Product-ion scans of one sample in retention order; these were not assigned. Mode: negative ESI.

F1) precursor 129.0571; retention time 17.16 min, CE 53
(57.340 151), (58.821 149),
(64.486 149), (65.230 170),
(84.944 999), (85.114 199),
(91.991 436), (93.542 161)

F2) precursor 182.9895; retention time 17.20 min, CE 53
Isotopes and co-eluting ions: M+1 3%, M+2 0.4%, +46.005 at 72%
(68.996 999), (112.987 270)

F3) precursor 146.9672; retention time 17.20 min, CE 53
(61.988 999)

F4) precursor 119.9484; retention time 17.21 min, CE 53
(61.988 999), (67.301 58),
(71.864 56), (75.487 72),
(76.960 61), (91.991 85),
(95.194 61)

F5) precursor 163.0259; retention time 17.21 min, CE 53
(61.988 999), (64.676 440),
(81.837 475), (116.528 597)

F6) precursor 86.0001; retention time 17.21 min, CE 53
(54.194 157), (64.401 186),
(68.147 203), (86.000 999)

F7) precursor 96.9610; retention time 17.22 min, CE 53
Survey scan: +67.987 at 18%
(73.978 59), (78.959 693),
(79.958 397), (91.988 110),
(91.993 117), (96.961 999)

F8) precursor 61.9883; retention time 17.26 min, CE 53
(61.988 999)

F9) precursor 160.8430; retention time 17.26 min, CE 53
(59.014 162), (71.014 106),
(72.967 64), (73.030 84),
(85.030 116), (101.026 69),
(160.844 999)

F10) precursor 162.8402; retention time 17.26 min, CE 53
(61.989 307), (63.062 61),
(91.991 101), (147.101 81),
(162.840 999)

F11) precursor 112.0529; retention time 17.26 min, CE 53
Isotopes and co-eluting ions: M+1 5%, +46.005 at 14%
(50.946 50), (56.035 45),
(80.026 62), (91.989 84),
(112.053 999)

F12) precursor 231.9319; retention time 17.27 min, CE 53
(55.051 205), (61.989 740),
(71.908 251), (76.980 234),
(91.993 244), (99.927 999)

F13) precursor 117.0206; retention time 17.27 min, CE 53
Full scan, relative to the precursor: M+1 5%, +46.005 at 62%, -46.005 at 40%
(73.030 999), (90.010 156),
(99.927 216), (117.021 198)

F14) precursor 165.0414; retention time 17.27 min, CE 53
(67.013 264), (78.960 999),
(80.971 237), (91.890 274),
(96.961 467), (119.011 293),
(165.042 290)

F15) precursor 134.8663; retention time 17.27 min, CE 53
(65.015 579), (66.010 153),
(89.025 474), (92.026 960),
(106.874 164), (134.868 999)

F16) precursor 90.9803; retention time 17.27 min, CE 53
(54.128 758), (61.314 999),
(66.172 846), (79.142 895),
(86.704 962)

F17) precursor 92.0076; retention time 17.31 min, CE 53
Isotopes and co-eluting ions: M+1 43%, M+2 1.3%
(61.036 933), (66.650 886),
(73.911 979), (82.757 999)

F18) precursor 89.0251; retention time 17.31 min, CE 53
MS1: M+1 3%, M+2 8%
(64.940 17), (71.014 45),
(84.059 19), (89.025 999)

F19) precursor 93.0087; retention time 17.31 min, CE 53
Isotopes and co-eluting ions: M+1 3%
(56.276 738), (82.512 878),
(82.517 969), (86.720 898),
(93.011 999)

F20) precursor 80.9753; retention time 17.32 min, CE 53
(50.269 999), (63.296 902)

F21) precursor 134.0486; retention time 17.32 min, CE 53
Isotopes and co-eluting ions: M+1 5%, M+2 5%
(51.942 93), (65.014 145),
(91.991 169), (107.038 395),
(134.049 999)

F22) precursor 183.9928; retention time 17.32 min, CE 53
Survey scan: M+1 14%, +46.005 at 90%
(68.996 999), (69.999 421),
(112.988 86), (113.991 177),
(140.831 77)

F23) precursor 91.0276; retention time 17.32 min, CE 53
(50.856 684), (56.031 999),
(86.353 997)

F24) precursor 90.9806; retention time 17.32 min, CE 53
(53.835 885), (68.637 926),
(80.459 999)

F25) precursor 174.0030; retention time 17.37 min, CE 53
(53.457 58), (58.687 82),
(61.988 999), (78.406 82),
(81.690 83), (90.101 78),
(91.992 147), (131.338 82)

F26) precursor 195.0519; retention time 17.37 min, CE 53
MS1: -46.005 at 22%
(82.920 589), (91.990 999),
(96.962 611), (162.008 621)

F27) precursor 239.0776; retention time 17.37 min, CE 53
(54.736 748), (56.144 831),
(71.848 798), (75.244 840),
(88.147 910), (105.031 814),
(154.053 975), (185.558 999),
(202.632 919)

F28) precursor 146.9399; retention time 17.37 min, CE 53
(61.988 999)

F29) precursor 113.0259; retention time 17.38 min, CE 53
(68.996 999)

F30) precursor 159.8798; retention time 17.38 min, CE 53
(58.923 128), (61.011 165),
(61.988 999), (86.916 153),
(141.870 357), (159.879 174)

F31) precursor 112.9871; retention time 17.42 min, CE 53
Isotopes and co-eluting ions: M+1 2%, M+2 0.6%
(68.996 999), (112.987 34)

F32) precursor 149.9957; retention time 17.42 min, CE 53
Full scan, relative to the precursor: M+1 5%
(50.244 674), (59.838 804),
(95.736 751), (113.172 823),
(115.120 809), (120.562 787),
(149.996 999)

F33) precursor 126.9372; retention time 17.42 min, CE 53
(50.763 70), (52.356 81),
(61.320 73), (71.163 90),
(76.474 69), (82.947 999),
(122.705 76)

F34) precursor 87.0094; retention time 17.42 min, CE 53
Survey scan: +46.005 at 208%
(65.018 272), (67.142 221),
(73.627 273), (75.119 273),
(84.217 256), (85.137 248),
(87.010 999)

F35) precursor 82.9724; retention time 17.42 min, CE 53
(56.630 781), (59.101 840),
(61.191 853), (75.585 999)

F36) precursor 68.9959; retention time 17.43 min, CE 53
(55.696 999), (57.144 975),
(62.260 944)

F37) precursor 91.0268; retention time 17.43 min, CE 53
(54.593 890), (62.044 999),
(62.873 671), (63.614 770),
(65.003 801), (83.526 784)

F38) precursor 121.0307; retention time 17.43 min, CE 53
(54.252 246), (57.407 255),
(67.231 266), (91.994 319),
(109.971 279), (121.031 999)

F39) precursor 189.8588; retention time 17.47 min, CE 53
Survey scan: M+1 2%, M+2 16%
(61.988 999), (143.867 535),
(161.877 367), (189.859 57)

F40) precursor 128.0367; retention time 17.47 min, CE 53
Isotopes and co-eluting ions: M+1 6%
(69.918 69), (73.988 60),
(91.990 149), (99.082 67),
(107.054 70), (128.037 999)

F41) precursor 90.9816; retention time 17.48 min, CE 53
(62.767 999), (76.509 985)

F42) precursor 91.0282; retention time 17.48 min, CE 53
(58.051 999), (62.896 702),
(83.924 934), (87.634 826)

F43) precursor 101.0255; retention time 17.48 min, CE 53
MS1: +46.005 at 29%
(59.995 999), (61.140 970),
(74.745 958)

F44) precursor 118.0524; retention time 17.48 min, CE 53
(60.910 476), (63.910 548),
(72.010 727), (74.025 727),
(91.990 999)

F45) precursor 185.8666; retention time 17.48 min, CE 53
(57.975 334), (61.988 999),
(73.974 213), (91.990 484),
(139.875 630), (155.183 254),
(157.885 322)

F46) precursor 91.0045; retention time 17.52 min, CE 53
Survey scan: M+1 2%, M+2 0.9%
(56.961 869), (66.516 990),
(89.423 999)

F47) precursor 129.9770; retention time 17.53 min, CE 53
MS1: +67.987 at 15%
(50.855 31), (61.988 999),
(64.413 33)

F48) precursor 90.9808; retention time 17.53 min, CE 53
(51.987 932), (54.008 999),
(54.995 905), (60.903 968),
(67.967 932)

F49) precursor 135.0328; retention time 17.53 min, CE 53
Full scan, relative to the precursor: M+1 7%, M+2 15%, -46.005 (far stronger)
(65.015 461), (66.010 184),
(89.025 546), (92.026 968),
(109.907 155), (135.032 999)

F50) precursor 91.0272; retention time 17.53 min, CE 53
(53.692 894), (54.253 714),
(56.486 787), (59.942 999),
(64.096 814), (82.334 846)

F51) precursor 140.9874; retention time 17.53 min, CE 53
(51.464 740), (51.673 859),
(77.842 907), (78.856 920),
(84.779 999), (115.153 910)

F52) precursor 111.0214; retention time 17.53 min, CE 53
(51.434 563), (53.782 502),
(67.516 571), (78.959 999),
(84.776 594), (85.323 521),
(87.911 539), (88.486 649),
(111.021 942)

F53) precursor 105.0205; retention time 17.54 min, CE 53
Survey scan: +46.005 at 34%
(57.980 78), (59.014 999),
(61.806 83), (91.744 76),
(91.991 123)

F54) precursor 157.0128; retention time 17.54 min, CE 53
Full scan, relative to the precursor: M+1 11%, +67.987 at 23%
(60.604 309), (89.025 999),
(91.992 604), (95.498 438),
(128.329 385)

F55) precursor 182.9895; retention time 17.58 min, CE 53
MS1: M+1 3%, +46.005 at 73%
(68.996 999), (112.987 248)

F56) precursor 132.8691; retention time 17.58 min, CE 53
(63.893 110), (68.996 612),
(71.014 412), (115.005 433),
(132.869 999)

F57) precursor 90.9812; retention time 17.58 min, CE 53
(71.305 999), (78.565 939)

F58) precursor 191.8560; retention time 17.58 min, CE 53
(61.988 999), (75.050 110),
(91.908 105), (91.992 211),
(145.864 438), (163.875 228)

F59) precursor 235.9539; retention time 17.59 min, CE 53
(61.988 999), (75.882 45),
(82.642 43), (91.992 67),
(93.319 49), (103.438 55),
(117.578 52), (132.626 51),
(139.586 45), (149.233 47)

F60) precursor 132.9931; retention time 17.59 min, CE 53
(68.996 999), (71.014 845),
(88.075 220), (91.991 322),
(115.005 818)

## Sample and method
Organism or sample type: Mus musculus
Instrument: Thermo Q Exactive Orbitrap
Study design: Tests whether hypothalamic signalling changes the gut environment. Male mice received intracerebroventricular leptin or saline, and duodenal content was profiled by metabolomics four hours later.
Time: 4 h after injection
Material: duodenum intestinal content
Treatment: vehicle (saline)
Run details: sample source: Intestinal content; treatment group: Vehicle
Project: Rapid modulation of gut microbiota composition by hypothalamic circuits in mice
